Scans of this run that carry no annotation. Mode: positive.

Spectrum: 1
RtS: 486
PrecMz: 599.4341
mz: [319.1953, 320.1985, 337.2057, 338.2093, 339.2099, 355.2170, 356.2193, 506.3641]
ab: [16, 3, 100, 20, 4, 15, 3, 3]

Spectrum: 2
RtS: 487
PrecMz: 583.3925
mz: [308.9079, 359.8698, 478.3323, 558.0169, 580.3821, 583.3920]
ab: [2, 2, 2, 2, 2, 100]

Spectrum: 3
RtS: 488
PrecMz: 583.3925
mz: [337.2068, 519.2614, 558.0089, 580.3875, 583.3939]
ab: [2, 2, 3, 2, 100]

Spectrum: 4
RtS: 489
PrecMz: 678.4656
mz: [174.1445, 184.0741, 185.0773, 311.2968, 495.4027, 496.4140, 678.4601]
ab: [2, 100, 5, 5, 8, 2, 42]

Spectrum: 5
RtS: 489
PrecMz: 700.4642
mz: [184.0746, 311.2955, 312.2998, 313.2959, 341.3030, 517.3843, 519.4090, 561.4140, 562.4114, 641.3895, 642.3798, 697.6503, 700.4658]
ab: [30, 29, 21, 4, 3, 10, 4, 3, 4, 6, 5, 9, 100]

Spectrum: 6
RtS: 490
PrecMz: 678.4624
mz: [184.0747, 311.2976, 341.3128, 495.4075, 678.4538]
ab: [84, 5, 4, 8, 100]

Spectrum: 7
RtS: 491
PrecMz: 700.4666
mz: [184.0756, 311.2962, 312.2993, 518.3979, 697.6523, 698.6570, 700.4668]
ab: [45, 46, 23, 6, 11, 8, 100]

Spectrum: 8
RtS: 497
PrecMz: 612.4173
mz: [184.0755, 612.4160]
ab: [4, 100]

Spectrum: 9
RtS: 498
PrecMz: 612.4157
mz: [612.4156, 612.6265]
ab: [100, 2]

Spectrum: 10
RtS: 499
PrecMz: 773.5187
mz: [184.0739, 185.0790, 186.0804, 195.0048, 629.4763, 771.5048, 773.5156]
ab: [100, 7, 3, 6, 2, 2, 35]

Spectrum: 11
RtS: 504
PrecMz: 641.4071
mz: [146.9819, 184.0719, 283.2592, 301.2102, 302.2136, 311.2965, 365.3034, 478.3289, 638.3918, 638.4719, 639.3931, 639.4724, 641.4084]
ab: [2, 2, 1, 7, 2, 2, 1, 1, 3, 4, 26, 2, 100]

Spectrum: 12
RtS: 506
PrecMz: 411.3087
mz: [311.2947, 337.2053, 339.2199, 340.2239, 351.1839, 355.2101, 357.2332, 358.2288, 411.3086]
ab: [5, 13, 16, 12, 4, 4, 7, 5, 100]

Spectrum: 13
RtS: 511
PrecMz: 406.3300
mz: [184.0738, 321.2094, 339.2211, 340.2275, 341.2145, 357.2299, 358.2343, 360.3242, 406.3286]
ab: [6, 13, 100, 24, 3, 43, 8, 7, 5]

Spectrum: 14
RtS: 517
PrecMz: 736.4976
mz: [184.0736, 185.0746, 302.1693, 381.2975, 459.2487, 734.5682, 736.4946]
ab: [100, 6, 2, 4, 3, 7, 48]

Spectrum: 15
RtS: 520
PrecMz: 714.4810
mz: [184.0737, 280.1934, 311.2961, 339.2892, 575.5058, 712.4074, 714.4839]
ab: [14, 11, 5, 4, 3, 3, 100]

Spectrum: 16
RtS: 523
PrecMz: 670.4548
mz: [184.0738, 283.2223, 283.2629, 284.2643, 297.2777, 311.2947, 312.2992, 667.4155, 668.6197, 670.4532]
ab: [3, 5, 79, 14, 3, 66, 20, 3, 31, 100]

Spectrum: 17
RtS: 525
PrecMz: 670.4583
mz: [280.1840, 283.2641, 284.2693, 311.2950, 312.2960, 668.4717, 668.6196, 670.4562]
ab: [2, 36, 6, 36, 6, 1, 16, 100]

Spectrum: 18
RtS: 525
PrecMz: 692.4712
mz: [117.0917, 311.2524, 311.2939, 312.2998, 490.8264, 692.4662]
ab: [6, 4, 100, 6, 4, 78]

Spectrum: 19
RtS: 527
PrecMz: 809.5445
mz: [86.0973, 146.9821, 184.0737, 185.0763, 207.9980, 605.5454, 625.5170, 626.5231, 627.4594, 627.5374, 628.4614, 749.5108, 751.4540, 809.5423]
ab: [4, 9, 100, 3, 9, 2, 5, 2, 6, 4, 3, 4, 7, 15]

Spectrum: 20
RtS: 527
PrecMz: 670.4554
mz: [283.2628, 284.2665, 311.2939, 312.2976, 313.2970, 667.4461, 668.6165, 670.4553]
ab: [26, 6, 27, 7, 1, 1, 9, 100]

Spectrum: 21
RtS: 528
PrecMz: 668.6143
mz: [184.0736, 283.2637, 284.2668, 311.2944, 312.2973, 665.4888, 666.4957, 668.6148]
ab: [4, 79, 23, 100, 19, 7, 5, 35]

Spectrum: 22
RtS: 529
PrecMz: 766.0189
mz: [146.9828, 164.0084, 184.0730, 185.0774, 186.0749, 226.9516, 623.5093, 762.5922, 764.4874, 766.0170]
ab: [3, 4, 91, 12, 4, 4, 4, 4, 4, 100]

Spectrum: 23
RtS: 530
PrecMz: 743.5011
mz: [184.0733, 185.0763, 601.5175, 605.5493, 739.9818, 743.5042]
ab: [100, 6, 5, 4, 4, 91]

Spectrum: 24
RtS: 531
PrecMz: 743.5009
mz: [184.0733, 185.0760, 279.2675, 558.4866, 682.4812, 743.5011]
ab: [89, 8, 3, 3, 4, 100]

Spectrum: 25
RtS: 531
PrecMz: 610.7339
mz: [610.7343, 610.9602, 611.0665]
ab: [100, 5, 93]

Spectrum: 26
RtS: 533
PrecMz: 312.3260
mz: [88.0768, 312.3259]
ab: [16, 100]

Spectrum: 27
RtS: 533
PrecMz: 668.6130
mz: [283.2618, 284.2674, 285.2684, 311.2936, 312.2982, 313.2945, 353.2248, 409.2526, 665.4948, 666.4935, 668.6127]
ab: [100, 17, 3, 99, 29, 3, 5, 6, 61, 36, 41]

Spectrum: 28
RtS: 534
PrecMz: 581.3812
mz: [157.1178, 240.9166, 308.9001, 450.8237, 581.3789]
ab: [6, 12, 6, 7, 100]

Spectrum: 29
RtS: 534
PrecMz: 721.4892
mz: [184.0740, 185.0793, 302.1725, 558.8068, 588.7650, 718.5894, 719.5217, 719.5792, 721.4862]
ab: [61, 5, 3, 4, 3, 4, 5, 3, 100]

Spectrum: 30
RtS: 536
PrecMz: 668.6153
mz: [283.2624, 284.2668, 311.2400, 311.2955, 312.2958, 409.2542, 644.7549, 645.0906, 665.4963, 666.4954, 668.6138]
ab: [100, 20, 3, 94, 25, 4, 6, 3, 48, 28, 46]

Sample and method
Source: Mus musculus
Mass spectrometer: impact
Preparation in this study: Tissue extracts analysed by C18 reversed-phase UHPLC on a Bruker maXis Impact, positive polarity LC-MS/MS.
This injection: method: C18 RP-UHPLC positive maXis Impact; material: uterus; treatment: GBS colonization
